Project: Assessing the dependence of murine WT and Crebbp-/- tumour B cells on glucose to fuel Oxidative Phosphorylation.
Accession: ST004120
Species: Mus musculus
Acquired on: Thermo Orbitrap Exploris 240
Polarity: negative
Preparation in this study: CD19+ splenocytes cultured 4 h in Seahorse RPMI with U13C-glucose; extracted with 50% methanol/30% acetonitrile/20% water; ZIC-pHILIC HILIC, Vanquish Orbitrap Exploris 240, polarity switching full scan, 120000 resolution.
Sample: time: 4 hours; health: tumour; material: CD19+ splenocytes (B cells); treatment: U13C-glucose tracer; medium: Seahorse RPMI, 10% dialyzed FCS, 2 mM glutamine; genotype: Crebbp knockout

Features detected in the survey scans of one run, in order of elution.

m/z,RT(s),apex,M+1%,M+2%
142.999,432,4.7e4,-,-
158.045,432,3.9e4,-,-
248.072,433,2.8e5,-,-
220.050,433,1.2e5,-,-
283.081,433,6.0e4,-,-
283.053,433,4.8e4,-,-
348.087,433,4.4e4,-,-
444.199,433,3.9e4,-,-
129.019,434,7.3e5,7,-
607.252,434,2.1e5,17,-
250.064,434,1.6e5,-,-
500.138,434,4.5e4,-,-
274.177,434,3.8e4,-,-
418.146,434,3.8e4,-,-
207.066,434,3.8e4,-,-
191.020,435,7.8e5,9,-
92.035,435,6.7e5,-,-
124.007,435,6.6e5,-,-
396.164,435,5.2e5,8,5
355.182,435,4.2e5,11,-
118.041,435,3.2e5,-,-
289.050,435,1.8e5,-,-
629.234,435,1.4e5,-,-
303.123,435,1.1e5,-,-
145.030,435,8.6e4,-,-
475.133,435,7.5e4,-,-
334.136,435,6.8e4,-,-
136.052,435,6.5e4,-,-
263.067,435,6.0e4,-,-
366.030,435,5.5e4,-,-
158.034,435,4.6e4,-,-
359.093,435,4.6e4,-,-
374.120,435,4.2e4,-,-
288.054,435,4.1e4,-,-
185.076,436,6.9e5,-,-
367.027,436,2.7e5,12,-
240.088,436,4.4e4,-,-
328.925,436,3.7e4,-,-
370.156,436,3.7e4,-,-
371.160,437,4.2e5,-,-
74.024,437,3.9e5,-,-
105.038,437,2.9e5,-,-
167.066,437,2.0e5,-,-
123.048,437,1.4e5,-,-
149.055,437,1.1e5,-,-
424.192,437,6.4e4,-,-
184.073,437,4.2e4,-,-
116.929,438,5.1e5,-,-
194.906,438,5.0e5,-,-
209.030,438,2.2e5,-,-
423.208,438,1.0e5,-,-
272.883,438,8.3e4,-,-
195.906,438,6.3e4,-,-
754.249,438,4.5e4,-,-
267.000,438,3.8e4,-,-
313.051,439,3.4e5,-,-
543.161,439,9.8e4,-,-
221.021,439,8.2e4,-,-
757.271,439,7.4e4,-,-
568.165,439,5.5e4,-,-
169.051,439,5.4e4,-,-
445.005,439,4.1e4,-,-
377.103,439,4.0e4,-,-
325.091,439,3.8e4,-,-
297.973,439,5.7e5,-,-
546.183,439,2.0e5,23,-
572.080,439,1.6e5,26,20
375.950,439,1.5e5,-,-
577.097,439,1.4e5,-,-
208.017,439,1.3e5,-,-
693.180,439,8.8e4,-,-
372.119,439,8.7e4,-,-
364.092,439,7.2e4,-,-
298.972,439,6.6e4,-,-
299.969,439,5.4e4,-,-
80.917,439,4.6e4,-,-
482.092,440,3.2e5,-,-
607.107,440,2.5e5,16,16
671.198,440,1.8e5,-,-
164.000,440,1.1e5,-,-
388.068,440,1.0e5,-,-
629.089,440,8.8e4,-,-
818.195,440,8.3e4,-,-
310.997,440,6.1e4,-,-
484.087,440,4.9e4,-,-
582.114,440,4.7e4,-,-
460.110,441,2.6e5,13,15
184.062,441,2.1e5,-,-
732.122,441,1.6e5,21,-
587.119,441,1.3e5,-,-
543.015,441,1.0e5,-,-
796.213,441,8.9e4,-,-
272.007,441,6.4e4,-,-
401.946,441,6.3e4,-,-
754.104,441,4.4e4,-,-
144.067,441,3.8e4,-,-
585.125,442,5.7e5,-,-
492.042,442,1.3e5,-,-
414.065,442,1.1e5,-,-
506.218,442,7.4e4,-,-
668.031,442,6.4e4,-,-
411.984,442,5.2e4,-,-
326.125,442,4.9e4,-,-
166.041,442,3.7e4,-,-
710.139,443,3.5e5,-,-
329.124,443,1.2e5,-,-
312.107,443,4.5e4,-,-
896.078,444,1.1e5,31,-
837.150,444,9.1e4,-,-
648.043,444,7.1e4,-,-
396.006,444,4.5e4,-,-
79.957,445,3.5e5,-,-
125.007,445,2.1e5,-,-
403.556,445,1.1e5,27,-
374.037,445,1.0e5,-,-
586.128,445,1.0e5,-,-
854.625,445,8.8e4,78,-
811.588,445,8.5e4,65,-
250.021,445,5.6e4,-,-
98.025,446,6.5e5,-,-
125.011,446,5.4e5,-,-
874.096,446,5.3e5,36,33
771.063,446,2.4e5,20,27
808.119,446,8.9e4,-,-
886.085,446,4.3e4,-,-
316.034,447,5.2e5,9,-
646.048,447,2.8e5,16,-
835.154,447,2.7e5,35,-
857.137,447,1.0e5,-,-
125.004,447,1.0e5,-,-
164.065,447,9.4e4,-,-
792.118,447,8.3e4,-,-
711.142,447,8.2e4,-,-
521.033,448,4.5e5,13,21
194.906,448,3.9e5,-,-
285.002,448,1.6e5,-,-
298.024,448,1.1e5,-,-
396.018,448,1.0e5,-,-
291.953,448,6.5e4,-,-
211.010,448,4.1e4,-,-
300.039,449,3.0e5,10,-
309.088,449,1.0e5,-,-
369.094,449,9.5e4,-,-
712.134,449,9.0e4,-,-
793.045,449,5.9e4,-,-
174.017,450,4.0e5,10,-
273.000,450,1.4e5,-,-
318.096,450,1.3e5,-,-
179.035,450,5.7e4,-,-
282.995,450,4.7e4,-,-
88.040,451,7.7e5,7,6
379.145,451,5.3e5,-,-
378.149,451,1.3e5,-,-
191.035,451,9.1e4,-,-
171.006,451,8.9e4,-,-
381.110,451,8.2e4,-,-
630.121,451,7.7e4,-,-
504.160,451,6.8e4,-,-
140.035,451,4.8e4,-,-
243.018,451,4.4e4,-,-
332.073,451,4.4e4,-,-
754.104,451,4.0e4,-,-
316.135,451,2.8e5,-,-
337.091,451,1.8e5,-,-
208.017,451,1.2e5,-,-
418.001,451,1.2e5,-,-
126.905,451,9.4e4,-,-
505.106,451,9.4e4,-,-
286.978,451,9.2e4,-,-
716.194,451,5.6e4,-,-
167.053,451,4.9e4,-,-
239.112,451,4.1e4,-,-
185.076,452,4.7e5,-,-
482.092,452,3.1e5,11,12
371.160,452,2.0e5,-,-
336.099,452,1.9e5,19,-
591.179,452,9.6e4,-,-
693.180,452,7.9e4,-,-
629.089,452,7.2e4,-,-
221.021,452,6.5e4,-,-
565.229,452,5.7e4,-,-
527.088,452,5.1e4,-,-
818.195,452,4.3e4,-,-
236.005,452,4.2e4,-,-
148.033,452,4.0e4,-,-
130.062,453,2.2e5,-,-
303.122,453,4.7e4,-,-
613.161,453,4.5e4,-,-
223.050,454,3.4e5,-,-
341.150,454,2.3e5,-,-
277.059,454,1.7e5,-,-
195.906,454,1.5e5,-,-
316.146,454,1.2e5,-,-
375.950,454,1.0e5,-,-
543.161,454,7.1e4,-,-
246.057,454,5.0e4,-,-
220.050,454,4.3e4,-,-
155.045,454,3.7e4,-,-
396.164,455,2.3e5,-,-
546.183,455,1.5e5,22,-
135.030,455,1.5e5,-,-
488.146,455,1.0e5,-,-
319.106,455,8.4e4,-,-
250.064,455,6.1e4,-,-
607.252,455,6.0e4,-,-
214.072,455,4.5e4,-,-
145.030,455,3.9e4,-,-
87.027,455,3.9e4,-,-
340.146,456,7.8e4,-,-
552.238,456,4.4e4,-,-
313.051,457,3.1e5,-,-
355.182,457,1.7e5,-,-
568.165,457,4.7e4,-,-
353.043,458,5.4e4,-,-
632.256,459,6.6e4,-,-
168.043,459,6.5e4,-,-
167.054,459,4.8e4,-,-
175.061,459,4.7e4,-,-
757.271,459,4.1e4,-,-
377.142,460,3.7e5,-,-
294.096,460,1.3e5,-,-
80.012,460,4.5e4,-,-
172.958,461,7.7e5,-,-
206.047,461,3.5e5,-,-
154.947,461,1.5e5,-,-
355.098,461,1.5e5,-,-
232.925,461,1.0e5,-,-
421.168,461,8.4e4,-,-
272.019,461,6.7e4,-,-
276.932,461,5.1e4,-,-
288.058,461,3.9e4,-,-
298.914,461,3.9e4,-,-
108.013,462,1.4e5,-,-
250.037,462,1.3e5,-,-
319.100,462,1.1e5,-,-
297.056,462,8.6e4,-,-
173.958,462,7.9e4,-,-
343.063,462,5.8e4,-,-
174.955,462,5.4e4,-,-
290.029,462,4.8e4,-,-
122.968,462,4.6e4,-,-
312.011,462,4.5e4,-,-
215.115,462,4.2e4,-,-
235.954,462,4.2e4,-,-
208.935,462,4.0e4,-,-
268.071,462,3.9e4,-,-
470.009,462,3.7e4,-,-
281.978,463,1.7e5,-,-
165.058,463,1.1e5,-,-
198.954,463,7.2e4,-,-
365.150,463,5.5e4,-,-
444.199,463,4.6e4,-,-
530.188,463,4.4e4,-,-
258.921,463,4.3e4,-,-
170.102,463,4.1e4,-,-
154.062,464,4.6e5,-,-
356.087,464,9.1e4,-,-
331.145,464,5.2e5,9,-
276.064,464,1.1e5,-,-
487.151,464,6.0e4,-,-
589.220,464,5.9e4,-,-
714.234,464,4.9e4,-,-
273.008,464,4.2e4,-,-
334.105,465,4.3e5,11,-
292.059,465,2.8e5,-,-
207.036,465,1.7e5,-,-
503.146,465,1.4e5,-,-
195.906,465,1.2e5,-,-
272.883,465,1.2e5,-,-
397.004,465,6.7e4,-,-
460.110,465,6.3e4,-,-
322.113,465,6.1e4,-,-
145.057,465,6.1e4,-,-
502.157,465,5.3e4,-,-
203.056,465,4.4e4,-,-
308.057,466,1.2e5,-,-
145.058,466,9.3e4,-,-
320.026,466,8.8e4,-,-
333.161,466,4.6e4,-,-
131.046,467,5.7e5,-,-
145.058,467,1.7e5,-,-
313.101,467,9.5e4,-,-
229.044,467,7.1e4,-,-
686.235,467,6.7e4,-,-
329.078,467,6.5e4,-,-
230.039,467,5.1e4,-,-
183.018,467,4.8e4,-,-
203.020,467,3.8e4,-,-
145.067,468,6.6e4,-,-
423.001,468,6.1e4,-,-
860.304,468,5.6e4,-,-
670.257,468,4.8e4,-,-
143.046,468,4.6e4,-,-
286.010,468,4.6e4,-,-
433.072,468,4.5e4,-,-
669.134,468,3.7e4,-,-
127.051,469,6.2e5,7,-
567.238,469,4.7e5,21,7
692.252,469,2.9e5,27,-
735.289,469,2.4e5,31,-
475.147,469,1.9e5,-,-
329.087,469,1.9e5,-,-
345.023,469,1.3e5,-,-
145.065,469,1.2e5,-,-
649.216,469,1.2e5,-,-
497.138,469,8.4e4,-,-
643.198,469,8.3e4,-,-
243.039,469,7.9e4,-,-
627.221,469,7.5e4,-,-
664.118,469,5.1e4,-,-
240.143,469,4.1e4,-,-
591.052,469,3.8e4,-,-
481.164,470,6.7e5,14,-
459.170,470,1.7e5,27,-
146.059,470,1.6e5,-,-
265.021,470,1.3e5,-,-
540.175,470,6.8e4,-,-
538.101,470,6.4e4,-,-
778.326,470,5.9e4,-,-
314.110,470,5.7e4,-,-
125.036,470,5.7e4,-,-
336.898,470,4.8e4,-,-
327.013,470,4.4e4,-,-
708.227,470,4.2e4,-,-
101.072,470,3.8e4,-,-
201.019,471,7.0e4,-,-
476.109,471,6.0e4,-,-
300.131,471,4.0e4,-,-
445.154,472,7.7e4,-,-
635.200,472,7.3e4,-,-
629.183,472,4.1e4,-,-
483.123,472,4.0e4,-,-
889.324,472,3.7e4,-,-
467.148,473,3.1e5,19,-
678.237,473,1.6e5,-,-
721.273,473,9.9e4,-,-
315.071,473,9.4e4,-,-
461.131,473,8.0e4,-,-
510.185,474,4.7e5,16,-
277.115,474,3.9e5,8,-
621.184,474,4.2e4,-,-
431.138,474,4.0e4,-,-
132.050,475,4.4e5,-,-
114.020,475,3.5e5,-,-
453.133,475,1.7e5,-,-
263.100,475,1.6e5,-,-
514.107,475,1.1e5,-,-
133.051,475,9.2e4,-,-
664.221,475,8.5e4,-,-
132.043,475,6.8e4,-,-
131.049,475,6.6e4,-,-
315.063,475,4.9e4,-,-
317.130,475,4.3e4,-,-
305.064,475,4.2e4,-,-
447.116,475,4.1e4,-,-
285.082,476,6.6e5,9,-
496.169,476,2.2e5,15,-
553.222,476,1.7e5,24,-
95.025,476,1.2e5,-,-
519.124,476,5.8e4,-,-
439.117,476,5.6e4,-,-
707.257,476,4.9e4,-,-
323.073,476,4.5e4,-,-
500.091,476,1.4e5,-,-
321.079,476,1.0e5,-,-
505.108,476,6.7e4,-,-
314.097,476,6.4e4,-,-
307.064,476,6.0e4,-,-
725.195,476,5.2e4,-,-
711.179,476,5.1e4,-,-
251.005,476,4.4e4,-,-
331.008,476,4.4e4,-,-
305.011,477,6.2e5,-,-
557.144,477,2.4e5,21,-
153.028,477,1.9e5,-,-
350.069,477,1.2e5,-,-
300.081,477,8.4e4,-,-
349.066,477,8.3e4,-,-
382.989,477,6.1e4,-,-
201.071,477,5.2e4,-,-
347.053,477,4.4e4,-,-
307.008,477,4.2e4,-,-
103.999,478,3.0e5,-,-
320.090,478,2.3e5,-,-
165.058,478,1.1e5,-,-
193.021,478,9.2e4,-,-
306.011,478,5.7e4,-,-
187.004,478,5.3e4,-,-
373.054,478,5.3e4,-,-
342.071,478,5.2e4,-,-
195.051,479,1.6e5,-,-
562.160,479,1.1e5,-,-
166.023,479,7.0e4,-,-
356.087,479,4.0e4,-,-
424.033,480,4.9e4,-,-
482.094,480,4.0e4,-,-
173.958,480,3.7e4,-,-
172.958,481,3.7e5,-,-
116.929,481,2.3e5,-,-
195.906,481,1.2e5,-,-
